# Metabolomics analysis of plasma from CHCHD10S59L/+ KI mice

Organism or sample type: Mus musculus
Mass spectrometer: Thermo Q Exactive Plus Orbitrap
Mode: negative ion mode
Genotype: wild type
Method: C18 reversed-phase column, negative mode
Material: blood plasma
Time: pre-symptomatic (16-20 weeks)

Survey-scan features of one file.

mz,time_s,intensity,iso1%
309.205,838,1.8e5,-
437.328,838,1.7e5,-
370.146,838,1.7e5,-
115.953,838,1.5e5,-
100.925,839,5.1e5,-
353.143,839,2.2e5,-
114.933,839,8.7e5,-
128.949,839,6.9e5,-
117.924,839,6.5e5,-
118.926,839,5.3e5,-
132.942,839,4.2e5,-
119.034,839,3.3e5,-
133.923,839,2.5e5,-
71.012,839,1.8e5,-
136.891,839,1.7e5,-
110.975,839,1.5e5,-
134.894,839,4.0e5,-
145.923,839,4.0e5,-
115.887,839,1.7e5,-
690.400,839,1.3e5,-
146.922,839,1.3e5,-
130.928,839,1.3e5,-
644.852,840,2.7e5,-
97.930,840,2.3e5,-
307.159,840,1.5e5,-
224.185,840,1.4e5,-
271.228,840,4.3e5,-
786.844,840,1.9e5,-
554.347,840,3.6e5,45
666.427,840,1.5e5,-
583.276,841,2.6e5,-
417.263,841,3.8e5,32
485.251,841,1.9e5,29
84.989,841,3.5e5,-
485.397,841,1.6e5,-
395.281,841,1.3e5,-
299.260,842,3.2e5,29
115.952,842,1.3e5,-
114.933,842,7.1e5,-
800.396,842,1.3e5,-
732.409,842,3.6e5,-
443.302,842,1.2e5,-
582.273,842,7.6e5,-
146.960,842,5.7e5,-
650.260,842,2.6e5,40
464.879,843,1.4e5,-
733.412,843,1.3e5,-
115.887,844,1.3e5,-
718.248,844,1.6e5,-
507.151,844,1.6e5,-
285.208,844,5.7e5,18
341.143,844,3.7e5,15
445.180,844,1.3e5,-
575.139,845,2.2e5,19
371.176,845,2.1e5,24
439.163,845,1.5e5,-
241.217,845,2.0e5,-
309.205,845,1.6e5,-
377.193,845,1.4e5,-
370.146,845,1.5e5,-
313.239,846,4.1e5,23
299.223,846,3.3e5,16
100.932,846,6.2e5,-
457.318,847,1.7e5,-
327.234,847,4.7e5,25
726.458,848,8.8e5,44
114.933,848,8.3e5,-
694.431,848,3.3e5,47
794.445,848,1.9e5,48
367.265,848,1.5e5,-
480.310,848,1.3e5,-
571.290,848,4.6e5,-
303.234,849,2.6e5,30
572.293,849,1.5e5,-
115.952,849,1.3e5,-
419.317,849,8.1e5,27
487.305,850,2.2e5,29
104.953,850,2.2e5,-
806.218,850,1.7e5,-
690.436,850,1.9e5,34
279.233,850,6.3e5,19
415.209,850,1.9e5,33
347.221,850,1.7e5,21
477.179,850,1.4e5,-
613.154,850,1.2e5,-
409.191,851,1.9e5,-
483.196,851,1.3e5,-
526.352,851,1.6e5,-
323.190,851,1.5e5,-
114.933,852,7.2e5,-
597.359,852,5.1e5,42
511.412,852,4.8e5,35
405.302,852,1.7e5,35
115.887,852,1.4e5,-
161.947,854,1.4e5,-
323.107,854,1.5e5,-
387.115,854,1.3e5,-
115.952,854,1.4e5,-
429.302,855,1.3e5,-
433.333,855,7.3e5,29
501.321,855,1.8e5,38
115.887,856,1.4e5,-
327.255,856,2.2e5,-
100.932,856,7.7e5,-
142.928,856,1.7e5,-
698.426,857,1.9e5,-
847.548,859,1.5e5,-
576.865,859,3.1e5,-
114.933,859,7.6e5,-
636.389,860,2.1e5,-
313.239,860,1.9e5,-
299.223,860,2.3e5,32
851.550,861,1.9e5,-
353.928,861,1.4e5,-
470.882,862,1.3e5,-
130.983,862,1.4e5,-
327.291,862,5.8e5,21
114.933,863,7.5e5,-
850.547,863,3.2e5,-
722.463,863,1.4e5,-
377.273,863,5.7e5,-
570.369,863,5.0e5,-
637.354,863,4.7e5,-
705.342,863,2.0e5,-
508.341,863,2.0e5,20
558.334,863,1.4e5,-
515.897,863,1.3e5,-
698.322,863,1.3e5,-
447.910,863,1.6e5,34
704.338,864,6.5e5,-
772.326,864,3.5e5,-
840.313,864,1.8e5,-
386.195,865,1.4e5,-
453.179,865,4.1e5,29
384.162,865,2.8e5,-
595.171,865,2.4e5,28
442.167,865,2.4e5,20
114.989,865,2.2e5,-
113.023,865,1.8e5,-
269.188,865,1.3e5,-
459.196,866,3.9e5,25
521.166,866,3.6e5,20
341.270,866,2.0e5,34
657.142,866,2.0e5,30
663.159,866,1.8e5,25
323.221,866,7.8e5,16
391.209,866,7.1e5,21
385.192,866,5.8e5,-
527.183,866,3.3e5,36
403.164,866,2.1e5,-
725.129,866,1.7e5,33
589.154,866,3.4e5,24
281.143,866,2.7e5,-
299.223,866,1.7e5,32
224.185,867,1.5e5,-
378.276,867,1.3e5,-
327.164,868,1.4e5,-
115.952,869,1.5e5,-
402.302,869,1.3e5,-
831.597,870,1.5e5,-
115.887,870,1.3e5,-
401.310,872,1.6e5,-
118.932,872,1.8e5,-
848.531,872,1.6e5,60
339.164,873,1.3e5,-
114.933,874,7.4e5,-
75.007,874,2.5e5,-
453.272,874,2.7e5,31
710.463,874,1.3e5,-
594.378,875,1.8e5,36
115.887,876,1.5e5,-
479.195,876,1.4e5,-
411.207,876,1.9e5,-
381.174,876,3.4e5,-
417.224,876,2.2e5,29
114.989,876,2.2e5,-
349.237,876,1.7e5,27
131.947,876,1.5e5,-
112.972,876,1.3e5,-
547.182,876,1.3e5,-
281.249,877,5.7e5,25
362.171,878,2.1e5,-
692.452,878,5.6e5,-
429.155,878,4.6e5,-
130.983,878,1.8e5,-
693.456,879,2.7e5,-
497.142,880,2.4e5,-
115.952,880,1.4e5,-
341.180,880,2.2e5,-
142.928,880,1.7e5,-
295.175,880,4.9e5,-
100.925,881,4.8e5,-
114.989,881,2.0e5,-
89.023,881,8.3e5,4
295.185,881,1.9e5,-
410.861,881,1.9e5,-
115.887,882,1.3e5,-
565.130,883,1.3e5,-
804.577,883,2.0e5,-
101.923,883,1.9e5,-
